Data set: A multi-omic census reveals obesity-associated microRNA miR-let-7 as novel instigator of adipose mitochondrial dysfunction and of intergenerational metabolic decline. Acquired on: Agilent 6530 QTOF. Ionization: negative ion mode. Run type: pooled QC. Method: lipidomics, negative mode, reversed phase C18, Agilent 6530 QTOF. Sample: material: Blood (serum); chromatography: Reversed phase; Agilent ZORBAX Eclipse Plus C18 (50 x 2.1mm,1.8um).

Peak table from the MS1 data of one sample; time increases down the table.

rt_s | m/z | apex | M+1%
768 | 560.992 | 1.2e3 | -
768 | 202.031 | 1.2e3 | -
768 | 171.095 | 1.1e3 | -
769 | 874.028 | 1.4e3 | -
769 | 297.244 | 1.1e3 | -
769 | 799.029 | 1.2e3 | -
769 | 325.180 | 1.2e3 | -
769 | 1012.985 | 1.1e3 | -
770 | 308.001 | 1.7e3 | -
770 | 301.009 | 1.6e3 | -
770 | 745.035 | 1.4e3 | -
770 | 568.994 | 1.2e3 | -
770 | 401.132 | 1.3e3 | -
770 | 947.025 | 1.2e3 | -
770 | 363.986 | 1.1e3 | -
771 | 447.032 | 2.9e3 | -
771 | 446.982 | 2.3e3 | -
771 | 551.220 | 2.0e3 | -
771 | 374.996 | 1.6e3 | -
771 | 225.999 | 1.5e3 | -
771 | 171.100 | 1.2e3 | -
771 | 169.063 | 1.2e3 | -
771 | 1080.982 | 1.2e3 | -
771 | 478.986 | 1.2e3 | -
771 | 663.042 | 1.7e3 | -
771 | 449.016 | 1.6e3 | -
771 | 233.031 | 1.4e3 | -
772 | 321.001 | 3.3e3 | -
772 | 620.026 | 1.3e3 | -
772 | 376.099 | 1.2e3 | -
772 | 200.974 | 1.1e3 | -
772 | 274.965 | 1.1e3 | -
773 | 390.004 | 3.1e3 | -
773 | 151.000 | 1.7e3 | -
773 | 538.024 | 1.3e3 | -
773 | 325.185 | 1.3e3 | -
774 | 277.183 | 2.6e3 | -
774 | 382.133 | 1.3e3 | -
774 | 538.026 | 1.2e3 | -
774 | 469.278 | 1.5e3 | -
774 | 219.007 | 1.2e3 | -
774 | 932.993 | 1.1e3 | -
774 | 704.008 | 1.1e3 | -
775 | 447.019 | 2.8e3 | -
775 | 155.029 | 1.7e3 | -
775 | 711.011 | 1.2e3 | -
775 | 687.004 | 1.9e3 | -
775 | 635.034 | 1.9e3 | -
775 | 775.005 | 1.4e3 | -
775 | 182.990 | 1.1e3 | -
775 | 857.010 | 1.1e3 | -
776 | 283.033 | 2.9e3 | -
776 | 745.023 | 1.8e3 | -
776 | 301.008 | 1.6e3 | -
776 | 359.186 | 1.1e3 | -
776 | 456.027 | 1.1e3 | -
776 | 594.976 | 1.1e3 | -
776 | 341.109 | 2.1e3 | -
776 | 179.061 | 1.5e3 | -
776 | 1019.001 | 1.4e3 | -
776 | 299.147 | 1.2e3 | -
777 | 198.976 | 2.3e3 | -
777 | 174.003 | 1.5e3 | -
777 | 309.176 | 1.7e3 | -
777 | 422.134 | 1.5e3 | -
778 | 520.973 | 1.8e3 | -
778 | 212.100 | 1.2e3 | -
778 | 438.969 | 2.2e3 | -
778 | 529.011 | 1.8e3 | -
778 | 718.018 | 1.5e3 | -
778 | 423.125 | 1.4e3 | -
778 | 486.993 | 1.2e3 | -
778 | 289.018 | 1.1e3 | -
778 | 297.246 | 1.1e3 | -
779 | 311.166 | 1.7e3 | -
779 | 547.017 | 1.2e3 | -
779 | 446.981 | 2.5e3 | -
779 | 375.002 | 1.4e3 | -
779 | 221.002 | 1.4e3 | -
779 | 465.021 | 1.2e3 | -
780 | 711.019 | 1.3e3 | -
780 | 793.012 | 1.2e3 | -
780 | 691.999 | 1.1e3 | -
780 | 101.017 | 1.9e3 | -
780 | 531.010 | 1.7e3 | -
780 | 233.034 | 1.2e3 | -
780 | 217.162 | 1.1e3 | -
781 | 382.135 | 1.4e3 | -
781 | 949.016 | 1.1e3 | -
781 | 253.031 | 1.8e3 | -
781 | 261.137 | 1.2e3 | -
781 | 142.119 | 1.2e3 | -
781 | 363.252 | 1.1e3 | -
782 | 308.001 | 1.9e3 | -
782 | 449.009 | 1.5e3 | -
782 | 718.019 | 1.4e3 | -
782 | 322.987 | 1.1e3 | -
782 | 198.038 | 1.1e3 | -
782 | 238.999 | 1.3e3 | -
782 | 337.232 | 1.2e3 | -
